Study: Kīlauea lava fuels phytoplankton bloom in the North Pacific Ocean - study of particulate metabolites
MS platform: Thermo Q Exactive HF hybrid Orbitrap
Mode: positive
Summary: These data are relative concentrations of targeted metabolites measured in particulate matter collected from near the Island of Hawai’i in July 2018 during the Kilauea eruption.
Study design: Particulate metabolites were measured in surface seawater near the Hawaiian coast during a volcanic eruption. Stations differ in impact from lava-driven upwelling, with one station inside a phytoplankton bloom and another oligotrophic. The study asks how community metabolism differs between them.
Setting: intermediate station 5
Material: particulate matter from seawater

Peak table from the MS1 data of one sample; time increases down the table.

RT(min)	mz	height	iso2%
2.37	164.126	8.8e5	-
2.37	146.093	3.0e5	-
2.37	222.604	1.1e5	-
2.37	200.991	6.8e4	-
2.37	181.988	5.1e4	-
2.37	174.977	4.2e4	-
2.37	163.117	4.0e4	-
2.37	254.987	3.7e4	-
2.37	176.927	3.2e4	-
2.38	156.966	1.2e5	-
2.38	195.088	6.3e4	-
2.38	233.967	5.7e4	-
2.38	231.971	3.8e4	-
2.38	141.983	8.5e4	-
2.38	220.051	7.1e4	-
2.38	214.064	7.1e4	-
2.38	186.185	4.6e4	-
2.38	163.120	3.9e4	-
2.39	226.053	1.7e5	-
2.39	251.940	3.7e4	-
2.39	124.041	4.3e5	-
2.39	197.097	8.7e4	-
2.39	142.996	6.7e4	-
2.39	101.097	3.9e4	-
2.40	151.092	8.9e4	-
2.40	331.916	3.6e4	-
2.40	329.040	3.3e4	-
2.40	142.004	1.1e5	-
2.40	111.522	5.0e4	-
2.41	172.996	3.7e4	-
2.42	124.041	4.3e5	-
2.42	180.575	6.4e4	-
2.43	188.563	1.2e5	-
2.43	99.014	8.9e4	-
2.43	245.915	3.6e4	-
2.43	140.996	3.3e4	-
2.43	216.096	1.8e5	-
2.43	295.165	7.6e4	-
2.43	159.006	3.9e4	-
2.44	141.983	7.6e4	-
2.45	172.996	3.7e4	-
2.46	190.072	1.6e5	-
2.46	180.575	5.7e4	-
2.46	198.185	3.6e4	-
2.47	265.155	8.0e4	-
2.47	189.980	7.5e4	-
2.47	141.983	7.0e4	-
2.47	172.996	4.4e4	-
2.49	228.069	4.3e5	-
2.49	222.605	5.1e4	-
2.49	151.075	3.8e4	-
2.49	170.027	8.7e4	-
2.49	180.574	4.4e4	-
2.49	217.107	4.3e4	-
2.50	273.955	3.5e4	-
2.50	172.995	3.4e4	-
2.51	150.014	4.0e5	-
2.51	180.575	5.1e4	-
2.51	274.122	3.4e4	-
2.52	109.102	1.4e5	-
2.52	273.127	5.1e4	-
2.53	141.984	6.9e4	-
2.54	152.057	1.9e5	-
2.54	111.969	1.8e5	-
2.54	99.014	8.0e4	-
2.54	122.019	3.7e5	-
2.55	94.546	1.5e5	-
2.55	255.141	8.9e4	-
2.55	172.996	4.5e4	-
2.56	291.106	4.4e4	-
2.57	111.522	5.0e4	-
2.58	245.186	1.8e5	-
2.58	94.546	1.2e5	-
2.59	241.227	4.9e4	-
2.59	171.102	4.7e4	-
2.59	101.528	3.4e4	-
2.59	353.056	3.2e4	-
2.59	248.051	7.1e4	-
2.59	141.983	5.9e4	-
2.60	295.165	6.9e4	-
2.62	124.041	3.4e5	-
2.62	222.605	4.3e4	-
2.62	180.575	4.3e4	-
2.62	172.996	4.1e4	-
2.62	151.979	3.7e4	-
2.62	230.085	3.3e4	-
2.65	141.983	7.3e4	-
2.65	206.067	8.9e4	-
2.65	111.522	3.5e4	-
2.66	99.014	7.4e4	-
2.66	183.989	6.7e4	-
2.66	100.033	4.4e4	-
2.67	180.575	3.7e4	-
2.68	171.101	4.2e4	-
2.69	124.041	3.5e5	-
2.69	213.925	4.1e4	-
2.69	214.253	3.3e4	-
2.70	99.014	7.8e4	-
2.70	141.983	6.2e4	-
2.70	172.996	3.5e4	-
